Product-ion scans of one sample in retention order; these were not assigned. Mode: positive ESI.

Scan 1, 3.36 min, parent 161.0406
No.	Ion m/z	I
1	106.0639	742
2	113.0357	758
3	115.0549	545
4	127.0519	712
5	128.0590	667
6	139.0562	682
7	140.0397	682
8	140.0556	1000
9	143.0036	788
10	143.0654	485
11	146.0953	712

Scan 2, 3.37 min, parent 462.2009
No.	Ion m/z	I
1	105.0331	771
2	162.0978	321
3	189.1210	279
4	194.8989	246
5	200.0621	279
6	210.0794	213
7	213.0706	217
8	219.7846	221
9	224.0676	342
10	225.0685	288
11	226.1157	413
12	227.1184	246
13	228.1044	250
14	235.0744	221
15	236.0992	304
16	237.0760	325
17	238.0875	554
18	240.0961	471
19	242.1129	400
20	249.0705	271
21	251.0948	242
22	254.1081	475
23	264.0950	271
24	265.0981	254
25	267.1420	267
26	290.1161	521
27	305.1344	221
28	309.1298	383
29	323.1378	767
30	325.1494	288
31	341.1499	417
32	342.1527	288
33	426.1729	425
34	427.1832	367
35	444.1838	1000
36	445.1949	742

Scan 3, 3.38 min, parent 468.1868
No.	Ion m/z	I
1	128.0566	95
2	144.9858	134
3	155.0057	110
4	173.0728	86
5	182.0391	92
6	193.0001	160
7	196.9885	95
8	200.9978	122
9	210.0483	89
10	222.8760	110
11	226.9055	136
12	228.1003	83
13	229.0542	131
14	232.0734	119
15	238.0882	107
16	239.0750	128
17	240.0794	169
18	252.0994	116
19	260.1614	166
20	267.0867	89
21	267.1127	89
22	278.9618	145
23	279.0781	86
24	292.0875	148
25	307.0999	83
26	309.9142	80
27	325.1497	101
28	330.1344	131
29	367.0998	104
30	381.1124	92
31	381.1432	122
32	406.0247	95
33	409.1348	98
34	413.3486	119
35	441.3151	122
36	468.1898	1000

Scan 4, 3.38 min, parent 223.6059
No.	Ion m/z	I
1	102.9305	128
2	105.0339	1000
3	108.9655	136
4	132.0766	144
5	137.8781	162
6	141.9866	128
7	145.0769	251
8	153.0669	202
9	154.0778	126
10	155.0685	134
11	156.0805	136
12	166.0670	264
13	168.0794	181
14	171.0390	136
15	181.0657	288
16	182.0911	126
17	183.0743	136
18	184.0533	126
19	184.0815	134
20	186.1004	126
21	190.0676	183
22	191.0722	167
23	193.0822	306
24	194.0967	209
25	196.0675	165
26	198.0643	128
27	204.9022	134
28	207.0837	275
29	209.0744	144
30	211.0742	202
31	212.0706	141
32	214.0908	144
33	217.0637	147
34	219.0719	131
35	221.1056	178
36	222.0917	128

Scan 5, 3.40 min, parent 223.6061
No.	Ion m/z	I
1	66.9524	370
2	67.9906	362
3	80.9893	398
4	99.9020	398
5	105.0330	1000
6	106.0372	341
7	111.0489	391
8	113.8688	333
9	116.0593	355
10	128.0600	609
11	129.0673	377
12	135.0879	370
13	141.0666	594
14	152.0600	355
15	153.0723	420
16	156.0840	370
17	157.0593	377
18	162.0624	355
19	165.8777	413
20	169.0651	341
21	175.0607	391
22	180.0787	406
23	184.0750	457
24	193.0945	391
25	195.0947	384
26	196.0714	500
27	198.0771	398
28	200.0677	580
29	201.0825	370
30	204.0854	391
31	208.0770	732
32	210.0673	398
33	213.0968	355
34	219.0918	659
35	221.0784	420
36	222.0873	370

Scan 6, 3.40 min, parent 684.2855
No.	Ion m/z	I
1	176.0681	107
2	218.0942	44
3	246.1995	50
4	265.0868	107
5	267.1063	136
6	271.9489	118
7	278.8587	98
8	308.1403	80
9	329.1241	95
10	330.2481	121
11	336.8748	74
12	345.2444	83
13	347.1294	77
14	378.7612	74
15	406.0568	47
16	426.1362	101
17	428.1642	80
18	428.7575	115
19	444.8050	124
20	468.1277	112
21	468.1853	1000
22	468.2483	118
23	468.7265	89
24	469.1854	201
25	469.1985	293
26	469.2868	127
27	469.7095	68
28	470.1856	74
29	470.2639	65
30	470.3395	71
31	471.0692	86
32	568.1411	92
33	572.7713	101
34	585.0836	142
35	608.2000	142
36	621.7487	172

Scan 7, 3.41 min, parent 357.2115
No.	Ion m/z	I
1	48.0121	159
2	93.0527	145
3	93.0661	148
4	95.0815	198
5	99.0430	283
6	100.0452	159
7	101.0431	134
8	102.0865	205
9	103.0962	163
10	115.0371	350
11	121.8673	170
12	123.1148	442
13	126.0518	191
14	126.8567	163
15	140.1434	297
16	143.0934	1000
17	144.0622	134
18	145.0481	403
19	156.1031	170
20	158.9658	138
21	159.0631	240
22	169.1027	159
23	176.0879	138
24	190.9154	141
25	201.1587	148
26	202.1058	933
27	205.0704	138
28	216.1229	608
29	217.1223	237
30	234.9446	138
31	242.1346	205
32	245.1450	156
33	246.1245	145
34	250.0212	138
35	327.2168	134
36	342.2332	145

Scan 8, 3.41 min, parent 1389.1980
No.	Ion m/z	I
1	242.0696	181
2	304.2465	176
3	351.1646	192
4	399.1200	114
5	435.8921	114
6	466.8969	275
7	468.1890	1000
8	469.1911	378
9	470.1841	228
10	483.7109	52
11	652.2539	73
12	712.6266	223
13	783.6407	218
14	800.5126	166
15	821.7526	145
16	881.7604	93
17	907.8975	181
18	921.3629	161
19	962.7305	187
20	1014.3795	119
21	1049.6737	166
22	1083.4542	150
23	1097.9813	130
24	1279.8319	197
25	1326.6423	130

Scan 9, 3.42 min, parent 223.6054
No.	Ion m/z	I
1	94.1041	246
2	105.0316	1000
3	106.0373	390
4	116.0542	210
5	145.0963	251
6	152.0637	308
7	160.0444	226
8	165.0637	261
9	166.9641	251
10	168.0821	205
11	170.0464	226
12	170.0827	246
13	175.0556	220
14	178.0600	333
15	179.0745	215
16	184.0509	231
17	184.0725	215
18	184.9620	210
19	191.0642	231
20	193.0861	231
21	196.0769	231
22	197.1085	241
23	197.9145	205
24	199.0838	236
25	200.0703	231
26	201.0771	215
27	202.0733	236
28	205.0735	272
29	206.0580	220
30	208.0762	226
31	209.0776	256
32	211.0748	236
33	212.0668	220
34	212.0849	251
35	213.0913	220
36	220.0801	256

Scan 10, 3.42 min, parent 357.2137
No.	Ion m/z	I
1	45.0325	247
2	48.9045	279
3	57.9152	205
4	95.0855	200
5	99.0399	216
6	102.0898	258
7	115.0403	253
8	117.0792	237
9	121.0974	221
10	123.1275	274
11	124.1234	242
12	126.0534	195
13	128.1028	226
14	136.1102	195
15	143.0907	253
16	144.0839	295
17	145.0453	263
18	156.0633	263
19	159.0656	363
20	160.0746	295
21	171.1096	232
22	200.0736	268
23	202.1079	458
24	203.1168	268
25	212.1335	211
26	213.9609	189
27	216.1216	1000
28	217.1285	379
29	225.8636	221
30	227.1328	253
31	229.1178	268
32	245.1547	216
33	273.0367	216
34	316.2042	211
35	324.2087	211
36	325.2148	263

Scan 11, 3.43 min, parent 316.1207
No.	Ion m/z	I
1	52.0233	62
2	81.9181	60
3	102.0924	66
4	114.0113	70
5	118.8367	60
6	123.0833	62
7	132.0860	57
8	133.0967	68
9	135.1158	58
10	164.9589	58
11	165.0651	91
12	166.0729	56
13	167.0386	56
14	167.0700	350
15	167.7958	73
16	168.0898	69
17	168.9670	129
18	175.9786	56
19	180.0780	109
20	183.9348	57
21	191.9097	70
22	192.0801	340
23	192.7820	61
24	193.0225	61
25	193.0419	72
26	193.0872	1000
27	194.0910	261
28	202.1075	68
29	225.8965	58
30	227.0857	106
31	257.9800	58
32	260.0674	77
33	260.9264	60
34	274.0208	687
35	295.1916	56
36	296.2218	58

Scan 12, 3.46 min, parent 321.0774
No.	Ion m/z	I
1	104.0504	23
2	116.0597	25
3	117.0558	23
4	118.0621	50
5	119.0705	23
6	165.0670	38
7	166.0630	51
8	167.0721	1000
9	167.1007	21
10	168.0741	170
11	168.9627	60
12	169.0781	34
13	170.9598	69
14	180.0809	162
15	181.0820	23
16	192.0807	32
17	193.0862	63
18	194.0956	172
19	195.0998	42
20	199.0528	28
21	228.0956	32
22	244.9853	90
23	245.9909	81
24	246.9821	53
25	247.9891	108
26	248.9890	27
27	272.0016	23
28	274.0206	916
29	275.0274	130
30	276.0184	765
31	277.0227	131

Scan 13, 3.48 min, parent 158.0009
No.	Ion m/z	I
1	89.0362	422
2	90.0476	478
3	99.1177	333
4	100.0354	533
5	102.0440	411
6	114.9397	344
7	115.0571	978
8	124.9963	622
9	126.1159	433
10	128.0950	289
11	139.0518	789
12	140.0438	511
13	140.0635	544
14	142.0626	1000

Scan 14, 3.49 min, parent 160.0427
No.	Ion m/z	I
1	47.0297	137
2	55.9999	130
3	73.0135	112
4	74.0050	132
5	93.0603	122
6	103.8981	127
7	106.0657	137
8	110.0590	127
9	115.0526	217
10	117.0557	130
11	120.0962	137
12	128.0409	120
13	139.0536	1000
14	140.0521	638
15	141.0561	135
16	144.8924	112
17	152.0512	117
18	155.9140	125
19	156.0557	130

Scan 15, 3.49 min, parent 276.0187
No.	Ion m/z	I
1	92.1161	184
2	117.0554	168
3	118.0654	180
4	119.0732	156
5	123.1185	160
6	130.0646	172
7	132.0149	192
8	145.0817	216
9	145.1009	140
10	152.9459	160
11	155.9140	180
12	161.0328	168
13	166.0700	152
14	167.0729	1000
15	168.0757	236
16	168.9674	192
17	170.9922	168
18	180.0812	264
19	180.9451	140
20	191.1712	148
21	192.0722	196
22	193.9137	156
23	194.0847	232
24	198.9309	304
25	215.1093	208
26	215.1793	140
27	230.0766	140
28	239.1212	156
29	244.9832	224
30	245.9881	144
31	246.9934	220
32	247.9801	160
33	257.2003	184
34	269.2183	204
35	274.0229	524
36	276.0176	316

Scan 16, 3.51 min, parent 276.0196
No.	Ion m/z	I
1	89.0399	103
2	115.0421	132
3	117.0547	101
4	118.0607	351
5	126.0487	99
6	142.0773	147
7	153.0788	137
8	154.9462	123
9	156.0706	101
10	165.8367	118
11	166.0649	108
12	167.0723	1000
13	168.0750	178
14	169.0871	108
15	170.0565	108
16	170.9624	163
17	180.0779	380
18	181.0763	99
19	182.0928	111
20	192.0501	113
21	192.9670	118
22	193.0914	106
23	194.0973	483
24	198.9628	127
25	200.1212	108
26	227.0974	99
27	232.0704	103
28	232.1219	99
29	244.9777	168
30	245.9885	171
31	246.9809	192
32	247.9922	139
33	272.0083	113
34	272.9870	103
35	274.0222	875
36	276.0174	724

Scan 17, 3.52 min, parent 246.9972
No.	Ion m/z	I
1	81.9576	59
2	101.9515	74
3	117.8773	41
4	126.9823	79
5	140.0642	77
6	148.9624	48
7	154.0877	66
8	161.0429	127
9	164.9740	76
10	166.0631	110
11	166.9561	99
12	167.0715	1000
13	168.0781	475
14	170.9596	77
15	194.9072	41
16	205.8664	63
17	230.1339	64
18	246.9984	186

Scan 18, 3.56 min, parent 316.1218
No.	Ion m/z	I
1	67.0583	130
2	100.9931	183
3	123.1163	126
4	124.0101	143
5	141.0244	123
6	142.0341	130
7	145.0482	156
8	149.0620	150
9	154.0099	140
10	160.0719	159
11	162.0776	143
12	166.0598	269
13	167.0709	233
14	167.1028	173
15	168.9671	259
16	176.0946	120
17	180.0799	153
18	182.0579	143
19	186.1520	123
20	189.0280	176
21	190.0913	143
22	191.0585	123
23	192.0792	282
24	193.0900	256
25	194.0931	216
26	197.0863	146
27	221.1944	133
28	236.9962	120
29	243.7914	169
30	256.1417	163
31	258.0086	123
32	267.1550	140
33	273.0989	156
34	274.0202	1000
35	300.1086	179
36	316.1224	133

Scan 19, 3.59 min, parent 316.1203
No.	Ion m/z	I
1	102.0915	246
2	105.0312	215
3	113.9049	246
4	118.0871	193
5	118.9147	215
6	119.0863	180
7	123.1171	145
8	129.0630	197
9	130.0623	219
10	141.0184	162
11	148.9017	189
12	151.8427	193
13	161.0859	162
14	165.0713	154
15	166.0804	246
16	167.0723	303
17	168.9642	360
18	183.9373	268
19	188.0797	175
20	194.0901	145
21	196.0706	184
22	199.9552	254
23	208.0340	211
24	214.0335	184
25	216.0503	167
26	216.1206	184
27	222.0953	140
28	224.0901	140
29	230.0344	158
30	240.8542	145
31	242.0975	167
32	244.9828	232
33	260.0688	276
34	272.1689	180
35	274.0234	1000
36	276.0177	167

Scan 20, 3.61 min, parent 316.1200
No.	Ion m/z	I
1	74.9411	367
2	96.8970	324
3	101.9495	353
4	105.0366	317
5	105.0658	309
6	119.9609	353
7	120.0874	245
8	123.1140	252
9	128.1039	381
10	141.0135	252
11	161.0833	345
12	164.1110	331
13	166.0597	266
14	167.0714	388
15	174.1034	237
16	181.0816	360
17	183.0313	237
18	197.0890	266
19	206.2635	302
20	212.1071	353
21	214.7999	252
22	215.0333	273
23	216.9493	331
24	219.0976	252
25	230.0282	245
26	237.9960	331
27	241.1445	353
28	244.9705	245
29	262.0461	324
30	270.3199	245
31	274.0190	1000
32	274.9241	317
33	284.8399	252
34	290.0433	309
35	295.9474	252
36	316.1188	266

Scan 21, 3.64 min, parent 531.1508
No.	Ion m/z	I
1	91.0419	137
2	97.9934	154
3	111.1202	146
4	116.1098	146
5	126.0733	123
6	129.9828	166
7	144.1745	131
8	166.0649	151
9	170.9935	137
10	186.9893	183
11	198.0038	157
12	201.8368	143
13	207.0018	343
14	214.9849	200
15	217.0058	163
16	227.0020	140
17	229.9997	157
18	235.9769	126
19	257.0121	163
20	258.9990	386
21	260.9976	137
22	277.3352	154
23	299.0409	292
24	300.0245	466
25	302.0204	340
26	303.0846	140
27	310.0250	157
28	311.0218	154
29	312.0201	189
30	315.0489	786
31	317.0480	751
32	323.8805	134
33	325.0470	1000
34	326.0484	209
35	327.0459	617
36	439.9156	126

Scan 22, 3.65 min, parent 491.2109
No.	Ion m/z	I
1	76.0462	85
2	82.9644	79
3	82.9915	30
4	94.0885	111
5	99.0463	53
6	107.1015	79
7	137.0520	69
8	161.0100	55
9	206.2321	42
10	221.7661	118
11	241.1847	132
12	250.8180	92
13	253.1117	83
14	254.7356	55
15	257.0974	1000
16	257.7081	55
17	258.1045	314
18	259.1512	42
19	259.2281	67
20	259.9111	30
21	259.9656	46
22	269.2967	60
23	277.0237	62
24	323.1466	60
25	329.2361	79
26	339.1729	118
27	359.2370	30
28	368.8752	88
29	369.8851	92
30	373.0537	69
31	374.8165	79
32	380.1685	132
33	422.1928	115
34	475.2081	85
35	485.2398	60

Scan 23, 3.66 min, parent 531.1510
No.	Ion m/z	I
1	109.0964	98
2	187.0043	106
3	189.9815	179
4	198.9600	100
5	203.9830	106
6	204.9945	88
7	207.0006	197
8	212.9864	120
9	214.9925	189
10	216.9944	157
11	218.0706	88
12	219.0879	114
13	227.0014	90
14	259.0043	102
15	260.0042	102
16	260.9879	153
17	267.0347	110
18	282.0134	100
19	284.0161	86
20	288.8750	106
21	297.0415	281
22	297.9951	88
23	299.0319	205
24	300.0284	293
25	300.0912	92
26	302.0255	263
27	310.0165	287
28	311.0291	100
29	312.0178	283
30	315.0518	761
31	317.0493	596
32	325.0449	1000
33	326.0532	197
34	327.0405	233
35	328.0570	163
36	531.1584	106

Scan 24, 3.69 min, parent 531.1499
No.	Ion m/z	I
1	133.1400	101
2	167.0486	103
3	169.8696	89
4	177.9826	147
5	195.1017	95
6	201.0654	89
7	204.9971	147
8	205.9919	89
9	213.9900	111
10	238.2047	99
11	244.9836	93
12	245.9759	95
13	248.0924	95
14	248.9270	109
15	257.0028	155
16	258.9983	362
17	266.9857	101
18	268.9942	95
19	283.0253	91
20	297.0331	380
21	298.0499	145
22	299.0378	143
23	300.0290	326
24	301.0503	99
25	302.0258	165
26	310.0267	270
27	312.0196	187
28	315.0491	1000
29	316.0509	103
30	317.0484	394
31	325.0440	745
32	326.0461	155
33	327.0430	867
34	328.0371	135
35	424.4612	97
36	432.7435	105

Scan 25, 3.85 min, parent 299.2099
No.	Ion m/z	I
1	85.9809	142
2	103.0841	189
3	105.0373	142
4	126.0510	145
5	136.1379	186
6	145.0458	139
7	152.0316	139
8	154.0779	125
9	154.9983	193
10	156.9870	128
11	157.9036	166
12	158.0963	196
13	168.0742	152
14	182.0942	166
15	183.1064	226
16	184.1090	382
17	185.1170	868
18	186.0950	145
19	186.1205	301
20	186.2064	139
21	192.8537	152
22	195.0963	145
23	198.1260	304
24	199.8483	152
25	202.1056	155
26	210.1229	176
27	212.1440	270
28	214.1208	155
29	224.1451	179
30	226.1595	149
31	227.1112	176
32	240.1720	149
33	241.1261	128
34	250.1377	155
35	252.1691	182
36	299.2106	1000

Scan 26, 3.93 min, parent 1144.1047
No.	Ion m/z	I
1	102.0762	159
2	113.8730	135
3	223.0913	1000
4	224.0965	640
5	614.7016	125
6	659.2009	216
7	675.5516	159
8	784.5660	125
9	786.7250	87
10	808.6878	173
11	832.5775	173
12	842.0748	139
13	867.6799	58
14	874.7649	130
15	894.7338	154
16	898.1127	106
17	907.6278	130
18	907.8197	120
19	929.4098	38
20	943.9474	365
21	943.9869	130
22	944.0665	87
23	944.9779	82
24	945.9816	135
25	948.6342	53
26	954.5899	135
27	1007.7976	91
28	1028.9355	125
29	1033.8767	197
30	1040.4341	125
31	1046.8899	91

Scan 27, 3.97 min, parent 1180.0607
No.	Ion m/z	I
1	135.0092	172
2	163.0142	228
3	212.8993	198
4	255.1202	112
5	259.0540	1000
6	260.0594	349
7	261.0869	138
8	261.1126	168
9	426.1814	91
10	505.7654	172
11	524.1794	177
12	597.1037	129
13	693.0821	172
14	715.0569	121
15	720.9609	155
16	757.9572	103
17	780.4457	138
18	812.9156	147
19	826.7812	108
20	827.5540	134
21	852.6891	151
22	894.3765	194
23	917.7234	108
24	922.0276	194
25	930.7329	142
26	943.0697	95
27	943.8706	112
28	943.9943	483
29	944.0602	177
30	944.9532	216
31	945.0022	138
32	945.6325	108
33	1046.9155	99
34	1075.8091	103
35	1120.4998	108
36	1136.9562	142

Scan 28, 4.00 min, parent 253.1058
No.	Ion m/z	I
1	48.0231	154
2	51.0302	257
3	83.0986	187
4	93.0584	131
5	100.1109	196
6	119.9326	168
7	120.9987	196
8	125.0340	154
9	126.0081	173
10	135.1272	154
11	142.1363	196
12	153.0193	1000
13	154.0210	215
14	155.0233	210
15	156.0233	201
16	159.1264	103
17	160.0769	224
18	170.0421	505
19	172.0425	178
20	178.0093	140
21	180.9210	159
22	185.1215	243
23	196.1708	164
24	197.8862	229
25	198.9348	112
26	208.1057	196
27	208.9219	112
28	216.9341	150

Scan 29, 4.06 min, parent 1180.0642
No.	Ion m/z	I
1	54.9179	32
2	84.8863	89
3	163.9124	89
4	177.1448	35
5	203.0576	64
6	214.9139	53
7	259.0562	1000
8	260.0606	142
9	261.0568	78
10	261.0839	59
11	263.0268	60
12	277.0671	50
13	344.1509	78
14	563.0624	89
15	602.8179	41
16	667.4237	59
17	672.8234	76
18	675.7384	60
19	733.8071	83
20	737.0727	90
21	776.9418	80
22	831.9579	55
23	842.0870	34
24	857.8704	59
25	878.5254	41
26	901.3671	73
27	928.0881	112
28	942.0867	66
29	943.9930	420
30	945.0291	80
31	945.9639	44
32	996.9722	41
33	1019.5725	87
34	1093.5219	57
35	1099.8892	34
36	1154.9335	51

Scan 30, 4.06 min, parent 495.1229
No.	Ion m/z	I
1	97.0284	118
2	117.9985	109
3	123.1120	151
4	140.8860	157
5	160.1501	82
6	163.0344	133
7	165.1020	169
8	203.0689	133
9	249.7571	142
10	255.0314	112
11	259.0571	1000
12	259.1802	166
13	259.2507	45
14	260.0575	263
15	261.0646	193
16	272.9643	79
17	274.1395	100
18	280.1667	133
19	289.0343	91
20	321.2106	69
21	324.0635	73
22	325.8863	130
23	342.7971	100
24	371.8902	63
25	374.6551	94
26	388.2446	142
27	471.1863	94

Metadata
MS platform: maXis
Dose: 10 µM
Extract: methanol
Run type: standard
Dataset: NIH Pharmacologically Active Library
MassIVE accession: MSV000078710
